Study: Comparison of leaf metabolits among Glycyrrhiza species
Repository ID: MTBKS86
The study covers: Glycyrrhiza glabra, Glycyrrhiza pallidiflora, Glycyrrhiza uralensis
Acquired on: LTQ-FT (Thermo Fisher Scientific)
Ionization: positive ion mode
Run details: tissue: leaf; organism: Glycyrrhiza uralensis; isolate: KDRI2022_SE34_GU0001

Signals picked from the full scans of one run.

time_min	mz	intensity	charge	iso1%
23.85	376.038	1.8e5	1	21
23.85	235.181	1.2e5	-	-
23.91	757.221	1.2e5	1	24
23.94	420.187	1.9e5	1	16
23.96	565.156	1.1e5	1	21
23.99	583.167	6.9e5	1	22
24.02	605.149	2.4e5	1	23
24.05	378.036	1.8e5	-	-
24.11	235.181	1.1e5	1	24
24.18	291.087	1.5e5	1	22
24.21	291.086	1.5e5	1	21
24.24	713.175	1.2e5	1	33
24.26	713.158	1.0e6	1	34
24.26	735.140	2.3e5	1	30
24.26	713.123	2.1e5	1	34
24.31	235.181	1.1e5	-	-
24.34	376.038	1.9e5	1	20
24.34	406.208	1.1e5	1	16
24.37	411.163	1.3e5	1	17
24.47	378.036	2.0e5	1	16
24.57	757.221	2.5e5	1	28
24.60	376.038	1.6e5	-	-
24.71	595.166	2.0e5	1	41
24.75	374.145	1.6e5	1	17
24.75	379.100	1.4e5	1	17
24.75	611.162	1.2e5	1	39
24.92	307.093	1.1e5	1	18
24.99	376.038	1.7e5	-	-
25.04	581.151	9.8e4	1	21
25.13	376.038	2.0e5	1	19
25.18	235.181	1.5e5	1	3
25.18	799.338	1.0e5	1	42
25.20	406.208	3.7e5	1	20
25.20	1005.325	1.3e5	1	40
25.23	411.163	4.5e5	1	17
25.23	235.181	1.4e5	1	4
25.25	595.166	2.9e6	1	36
25.25	595.143	5.2e5	1	34
25.25	617.149	2.6e5	1	24
25.25	1189.329	1.4e5	1	64
